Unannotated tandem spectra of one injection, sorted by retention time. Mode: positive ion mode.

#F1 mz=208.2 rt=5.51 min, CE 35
Mz 89.0 Int 15
Mz 133.1 Int 33
Mz 145.1 Int 22
Mz 151.1 Int 60
Mz 165.1 Int 22
Mz 166.1 Int 15
Mz 167.0 Int 100
Mz 168.0 Int 12
Mz 179.0 Int 12
Mz 185.0 Int 43
Mz 189.1 Int 30
Mz 190.0 Int 18
Mz 191.1 Int 47
Mz 193.0 Int 26

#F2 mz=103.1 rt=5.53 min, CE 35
Mz 59.9 Int 100
Mz 81.8 Int 33
Mz 84.9 Int 31
Mz 90.8 Int 17

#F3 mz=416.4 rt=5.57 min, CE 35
Mz 147.0 Int 4
Mz 240.8 Int 4
Mz 259.1 Int 9
Mz 329.1 Int 4
Mz 352.6 Int 5
Mz 359.1 Int 4
Mz 370.2 Int 31
Mz 371.2 Int 100
Mz 373.3 Int 4
Mz 375.1 Int 19
Mz 387.9 Int 11
Mz 398.0 Int 14
Mz 398.8 Int 11
Mz 401.7 Int 6

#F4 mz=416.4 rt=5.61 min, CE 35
Mz 259.1 Int 4
Mz 328.0 Int 3
Mz 329.2 Int 4
Mz 331.2 Int 3
Mz 332.1 Int 4
Mz 348.0 Int 5
Mz 370.1 Int 17
Mz 371.1 Int 100
Mz 374.0 Int 4
Mz 375.0 Int 11
Mz 388.2 Int 7
Mz 392.6 Int 8
Mz 397.9 Int 14
Mz 398.9 Int 7

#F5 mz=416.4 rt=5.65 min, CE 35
Mz 304.3 Int 3
Mz 331.0 Int 5
Mz 332.1 Int 3
Mz 347.8 Int 6
Mz 356.1 Int 5
Mz 370.0 Int 30
Mz 371.1 Int 100
Mz 374.9 Int 12
Mz 387.6 Int 7
Mz 388.6 Int 3
Mz 393.4 Int 5
Mz 396.3 Int 4
Mz 397.9 Int 15
Mz 398.7 Int 9

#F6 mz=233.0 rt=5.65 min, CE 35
Mz 153.1 Int 18
Mz 171.2 Int 5
Mz 174.1 Int 7
Mz 175.2 Int 2
Mz 177.0 Int 5
Mz 187.1 Int 4
Mz 189.0 Int 2
Mz 191.9 Int 100
Mz 194.9 Int 7
Mz 205.2 Int 2
Mz 209.9 Int 27
Mz 215.1 Int 7
Mz 218.0 Int 15

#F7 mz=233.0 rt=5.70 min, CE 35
Mz 153.0 Int 17
Mz 171.2 Int 4
Mz 174.2 Int 9
Mz 175.1 Int 2
Mz 177.1 Int 5
Mz 187.0 Int 4
Mz 189.1 Int 2
Mz 191.9 Int 100
Mz 194.9 Int 6
Mz 209.9 Int 30
Mz 215.1 Int 10
Mz 217.4 Int 3
Mz 218.1 Int 16

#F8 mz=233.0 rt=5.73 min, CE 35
Mz 153.0 Int 16
Mz 171.1 Int 2
Mz 174.2 Int 8
Mz 175.1 Int 3
Mz 177.0 Int 6
Mz 187.0 Int 4
Mz 189.2 Int 3
Mz 191.8 Int 100
Mz 195.0 Int 6
Mz 209.8 Int 32
Mz 215.2 Int 8
Mz 217.3 Int 2
Mz 218.0 Int 17

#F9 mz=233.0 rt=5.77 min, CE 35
Mz 153.1 Int 15
Mz 171.2 Int 3
Mz 174.2 Int 8
Mz 177.0 Int 7
Mz 187.1 Int 5
Mz 189.0 Int 2
Mz 192.0 Int 100
Mz 195.0 Int 7
Mz 205.1 Int 2
Mz 209.4 Int 5
Mz 210.0 Int 26
Mz 215.1 Int 6
Mz 218.0 Int 14

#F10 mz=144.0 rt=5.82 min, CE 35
Mz 85.0 Int 100
Mz 97.9 Int 36
Mz 99.9 Int 16
Mz 101.9 Int 7
Mz 103.0 Int 4
Mz 116.1 Int 4
Mz 123.6 Int 3
Mz 126.0 Int 29
Mz 127.1 Int 4
Mz 132.3 Int 3

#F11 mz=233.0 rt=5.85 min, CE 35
Mz 153.1 Int 15
Mz 171.1 Int 3
Mz 174.2 Int 7
Mz 175.2 Int 3
Mz 176.9 Int 6
Mz 187.0 Int 4
Mz 191.9 Int 100
Mz 194.9 Int 6
Mz 209.9 Int 35
Mz 215.1 Int 8
Mz 218.1 Int 15

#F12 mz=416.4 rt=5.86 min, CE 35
Mz 147.1 Int 4
Mz 259.3 Int 4
Mz 328.0 Int 4
Mz 347.9 Int 6
Mz 353.2 Int 6
Mz 370.0 Int 22
Mz 371.2 Int 100
Mz 375.1 Int 14
Mz 387.8 Int 6
Mz 393.1 Int 9
Mz 396.0 Int 4
Mz 397.9 Int 28
Mz 399.0 Int 5
Mz 416.1 Int 8

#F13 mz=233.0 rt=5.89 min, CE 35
Mz 153.0 Int 11
Mz 171.2 Int 3
Mz 174.2 Int 5
Mz 177.0 Int 4
Mz 191.9 Int 100
Mz 194.9 Int 7
Mz 209.9 Int 29
Mz 215.1 Int 4
Mz 218.0 Int 15

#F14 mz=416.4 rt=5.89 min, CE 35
Mz 258.8 Int 6
Mz 328.5 Int 3
Mz 345.9 Int 3
Mz 348.0 Int 5
Mz 357.2 Int 4
Mz 369.9 Int 17
Mz 370.6 Int 11
Mz 371.3 Int 100
Mz 375.2 Int 13
Mz 387.9 Int 9
Mz 393.1 Int 12
Mz 397.9 Int 13
Mz 399.2 Int 7
Mz 416.2 Int 4

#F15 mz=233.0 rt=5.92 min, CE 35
Mz 153.1 Int 12
Mz 171.2 Int 3
Mz 174.1 Int 8
Mz 177.0 Int 5
Mz 187.1 Int 4
Mz 188.9 Int 4
Mz 191.9 Int 100
Mz 194.9 Int 6
Mz 209.9 Int 31
Mz 215.1 Int 5
Mz 217.9 Int 17

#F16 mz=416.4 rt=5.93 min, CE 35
Mz 328.0 Int 4
Mz 331.2 Int 7
Mz 348.0 Int 3
Mz 352.8 Int 3
Mz 370.0 Int 20
Mz 371.1 Int 100
Mz 373.3 Int 4
Mz 374.5 Int 8
Mz 375.2 Int 10
Mz 388.0 Int 3
Mz 389.0 Int 3
Mz 393.4 Int 4
Mz 397.9 Int 8
Mz 398.8 Int 6

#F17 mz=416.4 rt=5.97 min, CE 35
Mz 301.9 Int 3
Mz 309.4 Int 4
Mz 331.1 Int 3
Mz 345.3 Int 3
Mz 348.0 Int 5
Mz 369.9 Int 36
Mz 371.1 Int 100
Mz 374.5 Int 9
Mz 375.3 Int 6
Mz 387.8 Int 16
Mz 393.3 Int 6
Mz 398.0 Int 15
Mz 399.3 Int 8
Mz 416.5 Int 5

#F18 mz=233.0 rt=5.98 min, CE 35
Mz 153.0 Int 13
Mz 171.2 Int 3
Mz 174.2 Int 5
Mz 177.0 Int 5
Mz 187.0 Int 4
Mz 191.9 Int 100
Mz 195.0 Int 7
Mz 209.9 Int 33
Mz 215.0 Int 6
Mz 218.2 Int 14

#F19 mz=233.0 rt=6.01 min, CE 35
Mz 153.1 Int 16
Mz 171.2 Int 3
Mz 174.4 Int 7
Mz 175.2 Int 2
Mz 177.1 Int 5
Mz 187.0 Int 4
Mz 189.1 Int 2
Mz 192.0 Int 100
Mz 195.0 Int 6
Mz 209.9 Int 30
Mz 215.1 Int 5
Mz 217.9 Int 14

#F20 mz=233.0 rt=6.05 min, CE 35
Mz 153.0 Int 15
Mz 171.3 Int 2
Mz 174.2 Int 6
Mz 175.2 Int 2
Mz 177.0 Int 6
Mz 187.1 Int 4
Mz 188.8 Int 3
Mz 191.9 Int 100
Mz 195.0 Int 7
Mz 209.8 Int 32
Mz 214.7 Int 3
Mz 215.3 Int 4
Mz 218.1 Int 14

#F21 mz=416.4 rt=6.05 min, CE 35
Mz 193.3 Int 3
Mz 241.0 Int 4
Mz 259.4 Int 4
Mz 314.4 Int 3
Mz 328.1 Int 3
Mz 348.0 Int 7
Mz 357.1 Int 5
Mz 370.0 Int 26
Mz 371.2 Int 100
Mz 375.2 Int 4
Mz 387.8 Int 9
Mz 392.8 Int 8
Mz 398.0 Int 9
Mz 399.1 Int 10

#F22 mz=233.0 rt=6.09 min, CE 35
Mz 152.9 Int 14
Mz 171.2 Int 2
Mz 174.2 Int 7
Mz 175.2 Int 2
Mz 176.9 Int 6
Mz 187.1 Int 4
Mz 188.9 Int 3
Mz 191.9 Int 100
Mz 194.9 Int 7
Mz 209.8 Int 33
Mz 215.1 Int 6
Mz 217.5 Int 3
Mz 218.1 Int 12

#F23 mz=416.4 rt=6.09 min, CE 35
Mz 311.8 Int 4
Mz 328.0 Int 4
Mz 348.0 Int 7
Mz 353.1 Int 4
Mz 369.9 Int 20
Mz 371.2 Int 100
Mz 372.9 Int 8
Mz 375.0 Int 5
Mz 388.0 Int 9
Mz 392.4 Int 4
Mz 393.1 Int 7
Mz 397.9 Int 14
Mz 399.1 Int 12
Mz 401.2 Int 7

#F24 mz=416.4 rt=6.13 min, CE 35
Mz 259.2 Int 6
Mz 296.2 Int 4
Mz 330.3 Int 5
Mz 331.8 Int 4
Mz 348.0 Int 3
Mz 349.2 Int 3
Mz 353.2 Int 6
Mz 369.9 Int 33
Mz 371.2 Int 100
Mz 375.1 Int 3
Mz 388.1 Int 4
Mz 397.9 Int 27
Mz 398.8 Int 5
Mz 401.2 Int 3

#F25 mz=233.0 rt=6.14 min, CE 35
Mz 153.0 Int 14
Mz 174.2 Int 8
Mz 177.1 Int 5
Mz 187.1 Int 4
Mz 192.0 Int 100
Mz 194.9 Int 7
Mz 209.9 Int 33
Mz 215.1 Int 6
Mz 217.9 Int 17

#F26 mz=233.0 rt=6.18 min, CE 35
Mz 153.1 Int 13
Mz 171.2 Int 3
Mz 174.1 Int 9
Mz 177.1 Int 4
Mz 187.1 Int 4
Mz 189.0 Int 3
Mz 191.9 Int 100
Mz 195.0 Int 7
Mz 209.8 Int 32
Mz 215.1 Int 6
Mz 218.0 Int 13

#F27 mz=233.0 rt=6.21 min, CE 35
Mz 153.1 Int 15
Mz 171.1 Int 3
Mz 174.1 Int 7
Mz 175.3 Int 2
Mz 176.8 Int 5
Mz 187.1 Int 3
Mz 191.9 Int 100
Mz 194.9 Int 6
Mz 209.9 Int 31
Mz 215.1 Int 7
Mz 218.0 Int 18

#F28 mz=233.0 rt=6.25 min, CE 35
Mz 153.1 Int 12
Mz 171.2 Int 3
Mz 174.1 Int 9
Mz 176.9 Int 6
Mz 187.1 Int 3
Mz 191.9 Int 100
Mz 195.0 Int 7
Mz 209.9 Int 34
Mz 215.2 Int 7
Mz 218.0 Int 15

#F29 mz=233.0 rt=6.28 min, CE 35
Mz 153.1 Int 11
Mz 171.2 Int 2
Mz 174.2 Int 8
Mz 176.9 Int 5
Mz 187.2 Int 4
Mz 189.0 Int 2
Mz 191.9 Int 100
Mz 194.9 Int 7
Mz 209.4 Int 4
Mz 210.0 Int 32
Mz 215.1 Int 6
Mz 218.0 Int 15

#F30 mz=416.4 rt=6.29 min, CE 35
Mz 259.2 Int 5
Mz 327.2 Int 6
Mz 347.9 Int 7
Mz 352.7 Int 5
Mz 369.8 Int 16
Mz 370.5 Int 12
Mz 371.1 Int 100
Mz 374.7 Int 12
Mz 375.5 Int 5
Mz 387.8 Int 6
Mz 393.0 Int 5
Mz 398.0 Int 20
Mz 399.0 Int 11
Mz 401.2 Int 6

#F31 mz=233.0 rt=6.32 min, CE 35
Mz 153.1 Int 11
Mz 171.1 Int 3
Mz 174.2 Int 7
Mz 177.0 Int 5
Mz 187.1 Int 3
Mz 191.9 Int 100
Mz 195.0 Int 6
Mz 204.9 Int 2
Mz 209.9 Int 30
Mz 215.1 Int 8
Mz 217.5 Int 3
Mz 218.1 Int 15

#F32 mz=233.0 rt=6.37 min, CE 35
Mz 153.1 Int 10
Mz 171.1 Int 3
Mz 174.2 Int 8
Mz 177.0 Int 5
Mz 187.0 Int 4
Mz 188.9 Int 3
Mz 191.9 Int 100
Mz 195.0 Int 6
Mz 209.8 Int 33
Mz 214.5 Int 2
Mz 215.2 Int 6
Mz 218.1 Int 14

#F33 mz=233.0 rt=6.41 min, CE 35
Mz 153.0 Int 11
Mz 171.3 Int 3
Mz 174.1 Int 9
Mz 177.0 Int 5
Mz 187.2 Int 3
Mz 188.9 Int 2
Mz 191.9 Int 100
Mz 195.0 Int 6
Mz 209.9 Int 31
Mz 215.1 Int 7
Mz 218.0 Int 14

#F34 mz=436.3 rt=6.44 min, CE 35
Mz 148.9 Int 3
Mz 150.1 Int 2
Mz 280.2 Int 2
Mz 391.2 Int 19
Mz 392.1 Int 100
Mz 418.9 Int 3

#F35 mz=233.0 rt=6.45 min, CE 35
Mz 153.0 Int 10
Mz 171.2 Int 2
Mz 174.2 Int 6
Mz 177.0 Int 6
Mz 187.1 Int 4
Mz 188.8 Int 3
Mz 192.0 Int 100
Mz 194.9 Int 6
Mz 209.9 Int 31
Mz 215.2 Int 6
Mz 218.0 Int 16

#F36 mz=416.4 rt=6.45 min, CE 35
Mz 259.3 Int 5
Mz 314.0 Int 5
Mz 328.2 Int 8
Mz 346.1 Int 4
Mz 353.4 Int 7
Mz 355.8 Int 6
Mz 357.0 Int 4
Mz 370.1 Int 31
Mz 371.2 Int 100
Mz 387.6 Int 8
Mz 393.3 Int 9
Mz 398.0 Int 21
Mz 398.9 Int 11
Mz 416.0 Int 4

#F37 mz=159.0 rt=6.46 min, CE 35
Mz 72.1 Int 5
Mz 90.9 Int 19
Mz 96.9 Int 100
Mz 102.1 Int 3
Mz 106.9 Int 4
Mz 112.9 Int 5
Mz 114.1 Int 7
Mz 114.9 Int 23
Mz 117.0 Int 7
Mz 118.0 Int 10
Mz 129.0 Int 9
Mz 131.0 Int 5
Mz 141.0 Int 21
Mz 159.1 Int 6

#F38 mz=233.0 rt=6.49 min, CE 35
Mz 152.9 Int 12
Mz 171.1 Int 3
Mz 174.2 Int 8
Mz 175.2 Int 2
Mz 177.0 Int 4
Mz 187.1 Int 4
Mz 191.9 Int 100
Mz 194.9 Int 7
Mz 209.9 Int 31
Mz 215.2 Int 7
Mz 217.3 Int 2
Mz 218.0 Int 16

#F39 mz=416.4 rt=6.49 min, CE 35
Mz 259.1 Int 3
Mz 305.1 Int 3
Mz 331.6 Int 6
Mz 348.2 Int 5
Mz 353.1 Int 4
Mz 370.0 Int 21
Mz 371.2 Int 100
Mz 375.1 Int 8
Mz 388.0 Int 10
Mz 393.2 Int 5
Mz 397.8 Int 18
Mz 398.9 Int 9
Mz 402.1 Int 3
Mz 411.1 Int 4

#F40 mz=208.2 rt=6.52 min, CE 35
Mz 89.1 Int 27
Mz 133.1 Int 46
Mz 145.0 Int 31
Mz 151.1 Int 100
Mz 161.1 Int 12
Mz 165.2 Int 26
Mz 166.2 Int 23
Mz 167.0 Int 95
Mz 168.1 Int 12
Mz 185.0 Int 45
Mz 189.1 Int 33
Mz 190.0 Int 24
Mz 191.0 Int 61
Mz 193.1 Int 31

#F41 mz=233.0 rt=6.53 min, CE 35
Mz 153.1 Int 12
Mz 171.1 Int 3
Mz 174.2 Int 9
Mz 175.1 Int 2
Mz 177.0 Int 5
Mz 187.0 Int 3
Mz 192.0 Int 100
Mz 195.0 Int 5
Mz 209.9 Int 28
Mz 215.0 Int 7
Mz 218.0 Int 16

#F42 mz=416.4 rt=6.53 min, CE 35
Mz 316.1 Int 5
Mz 347.9 Int 6
Mz 349.0 Int 5
Mz 352.5 Int 4
Mz 357.4 Int 5
Mz 358.4 Int 5
Mz 370.0 Int 19
Mz 371.1 Int 100
Mz 372.0 Int 6
Mz 375.4 Int 5
Mz 387.8 Int 8
Mz 396.2 Int 4
Mz 398.0 Int 26
Mz 400.3 Int 6

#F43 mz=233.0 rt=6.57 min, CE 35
Mz 153.0 Int 10
Mz 171.2 Int 2
Mz 174.2 Int 7
Mz 177.0 Int 5
Mz 187.1 Int 4
Mz 191.9 Int 100
Mz 195.0 Int 6
Mz 209.9 Int 34
Mz 215.2 Int 6
Mz 217.9 Int 16

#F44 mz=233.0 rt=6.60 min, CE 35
Mz 153.0 Int 11
Mz 171.1 Int 2
Mz 174.2 Int 6
Mz 177.1 Int 5
Mz 187.1 Int 3
Mz 189.0 Int 2
Mz 191.8 Int 100
Mz 195.0 Int 7
Mz 210.0 Int 29
Mz 215.1 Int 6
Mz 218.0 Int 16

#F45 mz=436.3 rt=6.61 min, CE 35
Mz 149.1 Int 3
Mz 150.2 Int 2
Mz 391.4 Int 30
Mz 392.1 Int 100
Mz 418.7 Int 3

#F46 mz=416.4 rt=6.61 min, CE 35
Mz 259.1 Int 10
Mz 327.1 Int 5
Mz 329.1 Int 6
Mz 348.0 Int 6
Mz 353.2 Int 7
Mz 357.1 Int 4
Mz 370.1 Int 29
Mz 371.2 Int 100
Mz 372.7 Int 7
Mz 373.5 Int 7
Mz 375.9 Int 4
Mz 387.7 Int 10
Mz 397.8 Int 16
Mz 399.0 Int 4

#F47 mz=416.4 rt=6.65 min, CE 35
Mz 204.3 Int 4
Mz 259.4 Int 7
Mz 311.1 Int 7
Mz 328.1 Int 8
Mz 370.2 Int 45
Mz 371.1 Int 100
Mz 375.2 Int 9
Mz 376.0 Int 7
Mz 387.1 Int 5
Mz 387.9 Int 9
Mz 388.7 Int 6
Mz 397.9 Int 9
Mz 399.0 Int 13
Mz 407.1 Int 6

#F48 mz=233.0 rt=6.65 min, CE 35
Mz 153.1 Int 13
Mz 171.2 Int 2
Mz 174.1 Int 8
Mz 176.9 Int 5
Mz 187.0 Int 3
Mz 191.9 Int 100
Mz 195.0 Int 6
Mz 209.9 Int 29
Mz 215.1 Int 6
Mz 217.9 Int 19

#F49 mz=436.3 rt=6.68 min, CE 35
Mz 391.9 Int 100
Mz 419.1 Int 4

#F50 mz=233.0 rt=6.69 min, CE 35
Mz 153.1 Int 10
Mz 171.2 Int 2
Mz 174.3 Int 7
Mz 175.2 Int 2
Mz 177.1 Int 4
Mz 187.1 Int 4
Mz 191.9 Int 100
Mz 195.0 Int 6
Mz 209.9 Int 34
Mz 215.1 Int 7
Mz 218.0 Int 17

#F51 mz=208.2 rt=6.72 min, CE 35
Mz 89.0 Int 28
Mz 133.1 Int 59
Mz 145.1 Int 34
Mz 149.1 Int 13
Mz 151.0 Int 99
Mz 165.1 Int 30
Mz 166.2 Int 24
Mz 167.0 Int 100
Mz 179.0 Int 14
Mz 185.1 Int 44
Mz 189.0 Int 35
Mz 190.0 Int 25
Mz 191.0 Int 70
Mz 193.1 Int 31

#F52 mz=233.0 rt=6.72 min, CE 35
Mz 153.1 Int 13
Mz 171.1 Int 3
Mz 174.2 Int 7
Mz 176.9 Int 5
Mz 187.0 Int 3
Mz 189.1 Int 3
Mz 191.9 Int 100
Mz 194.9 Int 6
Mz 209.8 Int 31
Mz 215.2 Int 5
Mz 217.9 Int 16

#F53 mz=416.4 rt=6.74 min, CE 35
Mz 328.2 Int 3
Mz 331.9 Int 3
Mz 346.8 Int 3
Mz 348.0 Int 3
Mz 357.2 Int 4
Mz 370.0 Int 14
Mz 371.1 Int 100
Mz 375.1 Int 9
Mz 387.0 Int 2
Mz 388.0 Int 11
Mz 397.8 Int 8
Mz 399.0 Int 7
Mz 401.3 Int 2
Mz 404.8 Int 4

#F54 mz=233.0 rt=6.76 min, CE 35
Mz 153.0 Int 9
Mz 174.2 Int 5
Mz 177.1 Int 4
Mz 186.9 Int 2
Mz 189.0 Int 2
Mz 191.9 Int 100
Mz 194.9 Int 6
Mz 209.9 Int 32
Mz 215.2 Int 4
Mz 217.9 Int 14

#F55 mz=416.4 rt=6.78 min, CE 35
Mz 259.1 Int 6
Mz 327.9 Int 7
Mz 344.4 Int 6
Mz 353.2 Int 5
Mz 355.9 Int 3
Mz 369.9 Int 23
Mz 371.1 Int 100
Mz 373.8 Int 4
Mz 375.1 Int 10
Mz 387.9 Int 17
Mz 392.6 Int 3
Mz 397.9 Int 16
Mz 398.7 Int 6
Mz 399.3 Int 5

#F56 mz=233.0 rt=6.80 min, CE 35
Mz 153.0 Int 11
Mz 171.2 Int 8
Mz 174.2 Int 9
Mz 177.1 Int 6
Mz 187.0 Int 7
Mz 191.2 Int 21
Mz 191.9 Int 100
Mz 193.0 Int 15
Mz 195.0 Int 8
Mz 209.8 Int 34
Mz 210.8 Int 4
Mz 214.0 Int 6
Mz 215.0 Int 15
Mz 218.0 Int 17

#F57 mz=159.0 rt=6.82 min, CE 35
Mz 72.0 Int 6
Mz 88.0 Int 3
Mz 90.9 Int 21
Mz 97.0 Int 100
Mz 113.0 Int 4
Mz 114.1 Int 7
Mz 115.0 Int 18
Mz 116.9 Int 8
Mz 118.0 Int 12
Mz 129.0 Int 8
Mz 131.0 Int 4
Mz 138.5 Int 3
Mz 141.0 Int 21
Mz 158.9 Int 6

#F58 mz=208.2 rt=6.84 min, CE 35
Mz 89.0 Int 29
Mz 133.1 Int 52
Mz 145.1 Int 38
Mz 151.1 Int 98
Mz 163.1 Int 13
Mz 165.1 Int 25
Mz 166.2 Int 21
Mz 167.0 Int 100
Mz 168.0 Int 15
Mz 184.9 Int 54
Mz 189.1 Int 30
Mz 189.9 Int 27
Mz 191.1 Int 71
Mz 193.1 Int 34

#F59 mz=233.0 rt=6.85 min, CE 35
Mz 153.1 Int 11
Mz 171.2 Int 2
Mz 174.1 Int 7
Mz 177.0 Int 5
Mz 187.1 Int 3
Mz 189.1 Int 2
Mz 191.9 Int 100
Mz 194.9 Int 6
Mz 209.9 Int 29
Mz 215.1 Int 5
Mz 218.0 Int 17

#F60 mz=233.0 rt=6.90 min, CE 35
Mz 153.1 Int 12
Mz 171.2 Int 2
Mz 174.2 Int 6
Mz 176.9 Int 4
Mz 187.1 Int 3
Mz 191.9 Int 100
Mz 195.0 Int 7
Mz 209.9 Int 31
Mz 215.0 Int 6
Mz 217.4 Int 2
Mz 218.0 Int 14

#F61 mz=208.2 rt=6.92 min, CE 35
Mz 89.0 Int 28
Mz 133.0 Int 53
Mz 145.1 Int 38
Mz 151.1 Int 93
Mz 163.1 Int 10
Mz 165.1 Int 23
Mz 166.1 Int 18
Mz 167.0 Int 100
Mz 168.0 Int 15
Mz 185.0 Int 51
Mz 189.1 Int 26
Mz 190.0 Int 26
Mz 191.1 Int 70
Mz 193.0 Int 29

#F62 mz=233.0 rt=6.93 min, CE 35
Mz 153.0 Int 15
Mz 171.2 Int 2
Mz 174.2 Int 8
Mz 177.0 Int 5
Mz 187.0 Int 4
Mz 188.8 Int 3
Mz 191.9 Int 100
Mz 194.9 Int 5
Mz 209.9 Int 32
Mz 215.1 Int 6
Mz 217.4 Int 2
Mz 218.1 Int 13

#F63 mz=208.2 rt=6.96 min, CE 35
Mz 89.0 Int 26
Mz 133.1 Int 55
Mz 145.2 Int 29
Mz 151.1 Int 100
Mz 163.2 Int 13
Mz 165.1 Int 27
Mz 166.1 Int 22
Mz 167.0 Int 86
Mz 179.1 Int 14
Mz 184.9 Int 42
Mz 189.1 Int 26
Mz 190.0 Int 24
Mz 191.1 Int 60
Mz 193.1 Int 32

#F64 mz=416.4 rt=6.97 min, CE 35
Mz 259.1 Int 8
Mz 328.1 Int 6
Mz 330.9 Int 7
Mz 347.9 Int 7
Mz 353.0 Int 5
Mz 370.2 Int 11
Mz 371.1 Int 100
Mz 388.2 Int 10
Mz 389.1 Int 8
Mz 393.0 Int 4
Mz 396.3 Int 3
Mz 397.9 Int 15
Mz 398.9 Int 5
Mz 406.8 Int 4

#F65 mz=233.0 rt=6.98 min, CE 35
Mz 153.0 Int 14
Mz 171.2 Int 3
Mz 174.3 Int 7
Mz 175.2 Int 2
Mz 177.0 Int 6
Mz 187.1 Int 2
Mz 191.8 Int 100
Mz 195.0 Int 6
Mz 209.9 Int 31
Mz 215.1 Int 7
Mz 217.2 Int 2
Mz 218.1 Int 15

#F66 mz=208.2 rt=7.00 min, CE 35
Mz 89.0 Int 28
Mz 133.1 Int 54
Mz 145.1 Int 32
Mz 149.1 Int 12
Mz 151.1 Int 100
Mz 163.2 Int 15
Mz 165.1 Int 24
Mz 166.1 Int 18
Mz 167.0 Int 100
Mz 185.0 Int 46
Mz 189.1 Int 29
Mz 190.1 Int 24
Mz 191.1 Int 59
Mz 193.0 Int 28

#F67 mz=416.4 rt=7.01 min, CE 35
Mz 254.2 Int 3
Mz 355.3 Int 2
Mz 356.5 Int 3
Mz 369.6 Int 6
Mz 370.4 Int 17
Mz 371.2 Int 100
Mz 375.1 Int 5
Mz 388.1 Int 5
Mz 392.4 Int 5
Mz 393.6 Int 2
Mz 396.3 Int 2
Mz 398.0 Int 11
Mz 399.0 Int 6
Mz 401.2 Int 3

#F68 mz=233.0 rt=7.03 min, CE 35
Mz 153.0 Int 19
Mz 171.2 Int 4
Mz 174.2 Int 11
Mz 175.2 Int 3
Mz 177.0 Int 5
Mz 187.0 Int 5
Mz 189.1 Int 2
Mz 191.9 Int 100
Mz 195.0 Int 6
Mz 209.9 Int 33
Mz 215.1 Int 6
Mz 218.0 Int 13

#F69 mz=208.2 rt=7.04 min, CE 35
Mz 89.0 Int 26
Mz 133.1 Int 54
Mz 145.0 Int 30
Mz 149.1 Int 11
Mz 151.1 Int 100
Mz 163.1 Int 14
Mz 165.1 Int 23
Mz 166.1 Int 20
Mz 167.0 Int 85
Mz 185.0 Int 40
Mz 189.2 Int 34
Mz 190.1 Int 23
Mz 191.1 Int 65
Mz 193.0 Int 34

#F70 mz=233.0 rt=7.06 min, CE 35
Mz 153.0 Int 15
Mz 171.2 Int 2
Mz 174.2 Int 7
Mz 175.3 Int 3
Mz 177.0 Int 4
Mz 187.1 Int 3
Mz 188.9 Int 2
Mz 191.9 Int 100
Mz 195.0 Int 6
Mz 209.9 Int 28
Mz 215.1 Int 5
Mz 217.9 Int 14

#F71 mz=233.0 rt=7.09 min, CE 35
Mz 153.0 Int 12
Mz 174.2 Int 7
Mz 177.1 Int 5
Mz 187.1 Int 2
Mz 191.9 Int 100
Mz 195.0 Int 7
Mz 209.9 Int 29
Mz 215.1 Int 4
Mz 218.0 Int 16

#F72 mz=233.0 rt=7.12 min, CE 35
Mz 171.2 Int 2
Mz 174.3 Int 2
Mz 177.1 Int 4
Mz 187.0 Int 4
Mz 191.8 Int 100
Mz 192.9 Int 8
Mz 195.0 Int 6
Mz 209.9 Int 31
Mz 210.8 Int 3
Mz 213.9 Int 3
Mz 215.0 Int 4
Mz 218.0 Int 16

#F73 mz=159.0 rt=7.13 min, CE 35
Mz 91.0 Int 3
Mz 96.9 Int 100
Mz 101.0 Int 2
Mz 114.1 Int 3
Mz 115.0 Int 18
Mz 117.0 Int 3
Mz 117.9 Int 6
Mz 129.0 Int 6
Mz 131.0 Int 2
Mz 140.9 Int 5

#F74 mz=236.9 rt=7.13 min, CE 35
Mz 86.0 Int 9
Mz 87.1 Int 5
Mz 179.2 Int 2
Mz 191.2 Int 2
Mz 195.5 Int 3
Mz 196.1 Int 55
Mz 213.9 Int 17
Mz 219.0 Int 100
Mz 220.1 Int 4
Mz 221.2 Int 4
Mz 237.0 Int 32

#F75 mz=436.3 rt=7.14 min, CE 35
Mz 149.1 Int 2
Mz 365.0 Int 2
Mz 391.0 Int 20
Mz 392.1 Int 100
Mz 396.0 Int 3
Mz 418.9 Int 4
Mz 419.8 Int 2

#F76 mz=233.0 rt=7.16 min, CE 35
Mz 153.0 Int 3
Mz 171.1 Int 4
Mz 174.2 Int 4
Mz 177.1 Int 4
Mz 187.0 Int 5
Mz 188.1 Int 3
Mz 191.8 Int 100
Mz 193.0 Int 9
Mz 194.9 Int 7
Mz 201.1 Int 3
Mz 209.8 Int 26
Mz 210.9 Int 3
Mz 215.1 Int 6
Mz 218.0 Int 14

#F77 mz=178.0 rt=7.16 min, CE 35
Mz 88.0 Int 25
Mz 132.0 Int 24
Mz 136.0 Int 2
Mz 137.0 Int 9
Mz 146.0 Int 58
Mz 149.9 Int 100
Mz 158.0 Int 13
Mz 160.0 Int 4
Mz 164.0 Int 9

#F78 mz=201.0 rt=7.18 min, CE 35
Mz 74.2 Int 3
Mz 75.1 Int 3
Mz 113.9 Int 3
Mz 128.9 Int 3
Mz 155.1 Int 24
Mz 157.1 Int 3
Mz 159.9 Int 100
Mz 169.1 Int 4
Mz 173.2 Int 4
Mz 178.0 Int 13
Mz 182.9 Int 23
Mz 186.0 Int 3
Mz 200.9 Int 2

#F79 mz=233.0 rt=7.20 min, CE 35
Mz 153.0 Int 13
Mz 171.2 Int 9
Mz 174.2 Int 11
Mz 177.0 Int 6
Mz 187.1 Int 7
Mz 188.1 Int 4
Mz 191.2 Int 21
Mz 192.0 Int 100
Mz 193.0 Int 11
Mz 194.9 Int 7
Mz 209.8 Int 32
Mz 214.2 Int 5
Mz 215.1 Int 10
Mz 218.1 Int 17

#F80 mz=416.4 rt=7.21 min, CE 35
Mz 259.0 Int 15
Mz 321.9 Int 5
Mz 329.0 Int 6
Mz 352.5 Int 4
Mz 356.2 Int 5
Mz 365.7 Int 7
Mz 370.5 Int 51
Mz 371.2 Int 100
Mz 372.7 Int 4
Mz 375.3 Int 9
Mz 377.8 Int 4
Mz 387.5 Int 6
Mz 397.9 Int 14
Mz 399.0 Int 10

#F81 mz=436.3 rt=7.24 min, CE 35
Mz 391.0 Int 100
Mz 392.2 Int 20

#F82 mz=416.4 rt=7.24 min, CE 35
Mz 252.2 Int 4
Mz 335.1 Int 4
Mz 353.4 Int 4
Mz 357.1 Int 8
Mz 360.5 Int 4
Mz 370.2 Int 23
Mz 371.3 Int 100
Mz 373.3 Int 3
Mz 375.1 Int 5
Mz 388.0 Int 4
Mz 392.1 Int 3
Mz 397.9 Int 13
Mz 399.0 Int 14
Mz 401.0 Int 3

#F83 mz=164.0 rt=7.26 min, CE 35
Mz 107.0 Int 4
Mz 108.1 Int 3
Mz 118.0 Int 4
Mz 132.0 Int 100
Mz 134.0 Int 13
Mz 136.1 Int 2
Mz 145.9 Int 3
Mz 150.0 Int 7

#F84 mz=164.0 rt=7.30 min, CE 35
Mz 107.0 Int 4
Mz 108.0 Int 3
Mz 118.0 Int 4
Mz 131.9 Int 100
Mz 134.0 Int 10
Mz 146.0 Int 3
Mz 150.0 Int 7

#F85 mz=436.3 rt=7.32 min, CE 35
Mz 391.1 Int 100
Mz 392.1 Int 18

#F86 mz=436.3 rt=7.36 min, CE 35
Mz 391.0 Int 100
Mz 392.2 Int 23

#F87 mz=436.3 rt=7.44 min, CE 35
Mz 391.1 Int 100
Mz 392.1 Int 19

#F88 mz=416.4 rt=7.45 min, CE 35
Mz 241.1 Int 3
Mz 314.2 Int 5
Mz 332.2 Int 8
Mz 335.8 Int 3
Mz 353.0 Int 9
Mz 370.4 Int 34
Mz 371.2 Int 100
Mz 375.3 Int 9
Mz 380.4 Int 3
Mz 386.8 Int 6
Mz 387.7 Int 9
Mz 397.8 Int 18
Mz 398.7 Int 17
Mz 399.5 Int 4

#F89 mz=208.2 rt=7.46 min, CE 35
Mz 89.0 Int 4
Mz 133.3 Int 5
Mz 150.1 Int 4
Mz 151.1 Int 6
Mz 152.2 Int 12
Mz 167.0 Int 100
Mz 173.1 Int 4
Mz 176.1 Int 11
Mz 178.1 Int 4
Mz 180.2 Int 10
Mz 185.0 Int 50
Mz 190.1 Int 28
Mz 191.1 Int 18
Mz 193.2 Int 5

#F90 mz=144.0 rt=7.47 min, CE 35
Mz 84.9 Int 100
Mz 88.0 Int 2
Mz 98.0 Int 34
Mz 99.2 Int 3
Mz 99.9 Int 20
Mz 101.9 Int 16
Mz 103.0 Int 7
Mz 112.0 Int 7
Mz 116.1 Int 8
Mz 126.0 Int 34
Mz 127.1 Int 7

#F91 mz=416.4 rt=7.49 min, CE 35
Mz 259.2 Int 8
Mz 331.1 Int 10
Mz 349.1 Int 4
Mz 353.1 Int 3
Mz 358.4 Int 3
Mz 370.1 Int 20
Mz 371.2 Int 100
Mz 375.0 Int 4
Mz 387.8 Int 5
Mz 397.8 Int 12
Mz 398.7 Int 5
Mz 399.5 Int 4
Mz 401.3 Int 6
Mz 408.3 Int 4

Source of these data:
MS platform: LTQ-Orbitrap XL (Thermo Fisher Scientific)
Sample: a blank or control run
Study: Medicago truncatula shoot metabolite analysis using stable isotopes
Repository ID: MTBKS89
